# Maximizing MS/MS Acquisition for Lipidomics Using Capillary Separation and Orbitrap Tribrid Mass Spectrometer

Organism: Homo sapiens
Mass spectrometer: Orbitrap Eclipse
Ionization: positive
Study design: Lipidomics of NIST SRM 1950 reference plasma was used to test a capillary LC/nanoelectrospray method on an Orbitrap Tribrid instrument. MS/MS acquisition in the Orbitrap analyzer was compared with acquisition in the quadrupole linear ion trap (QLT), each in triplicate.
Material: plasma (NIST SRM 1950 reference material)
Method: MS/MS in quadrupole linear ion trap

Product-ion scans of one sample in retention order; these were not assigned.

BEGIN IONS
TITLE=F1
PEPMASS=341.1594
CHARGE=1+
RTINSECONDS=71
73.0560 46
75.0010 16
91.0230 80
95.1150 17
105.0230 60
124.9730 17
163.0730 100
201.8961 16
220.0361 60
327.1290 27
END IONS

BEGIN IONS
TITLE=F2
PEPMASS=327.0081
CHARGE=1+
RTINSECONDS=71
56.9391 8
73.0870 11
90.9351 10
98.9810 31
221.1261 70
224.9730 46
233.9430 7
239.0320 100
239.7310 7
252.0750 10
END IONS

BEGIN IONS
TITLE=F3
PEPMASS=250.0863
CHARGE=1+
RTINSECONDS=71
56.9200 51
70.9861 36
88.0180 42
90.9510 54
101.0201 100
162.0690 58
194.0800 68
204.0340 44
206.0230 36
232.0031 50
END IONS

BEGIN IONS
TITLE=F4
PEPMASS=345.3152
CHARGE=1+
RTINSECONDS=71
110.9801 35
133.1321 31
149.0010 27
163.0561 27
203.8550 44
221.8750 89
222.2030 100
274.0981 45
326.9910 30
328.0771 36
END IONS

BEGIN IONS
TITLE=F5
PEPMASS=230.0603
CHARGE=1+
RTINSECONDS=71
68.9670 53
69.9650 54
100.1011 84
101.0430 77
108.9980 100
113.0670 74
137.1740 78
149.0591 56
195.0021 86
202.1191 62
END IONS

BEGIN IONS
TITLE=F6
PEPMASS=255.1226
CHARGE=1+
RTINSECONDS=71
54.9261 30
56.9711 100
68.9700 65
71.1001 32
83.0220 53
97.0770 40
99.1060 28
109.1311 33
121.0450 34
199.0230 32
END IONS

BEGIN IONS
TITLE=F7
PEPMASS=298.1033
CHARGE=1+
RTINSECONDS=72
54.9270 35
70.9690 30
73.0500 33
81.0230 27
86.9870 32
91.0460 38
226.0751 100
227.0060 72
228.0921 91
283.9470 41
END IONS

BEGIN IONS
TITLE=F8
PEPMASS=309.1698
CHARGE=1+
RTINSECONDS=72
56.8941 10
58.8871 100
109.0840 4
111.0780 4
113.1131 3
117.0240 7
122.9780 11
207.0380 3
226.9440 3
291.2180 5
END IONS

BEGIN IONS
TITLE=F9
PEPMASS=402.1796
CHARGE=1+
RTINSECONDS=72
99.0090 100
99.9850 38
221.1230 38
222.1010 42
225.0540 76
225.9940 84
239.0400 50
240.0271 60
296.0020 81
299.9861 46
END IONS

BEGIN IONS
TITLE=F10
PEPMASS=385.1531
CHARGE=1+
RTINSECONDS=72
91.0610 21
167.0300 24
221.0891 19
223.1160 28
225.0421 67
225.9390 21
227.0480 100
239.0730 18
241.0230 42
301.1390 27
END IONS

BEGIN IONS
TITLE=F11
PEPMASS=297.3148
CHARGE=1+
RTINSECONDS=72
54.9901 39
56.9951 18
69.0890 13
73.0001 26
81.0820 21
83.0720 16
91.0610 22
225.0550 43
227.0791 100
229.0320 20
END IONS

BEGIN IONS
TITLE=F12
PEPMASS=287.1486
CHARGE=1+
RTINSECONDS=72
54.9450 26
68.9690 35
99.0120 100
111.0950 28
125.0350 15
161.0370 17
161.8610 23
162.9521 15
189.1991 13
269.2250 33
END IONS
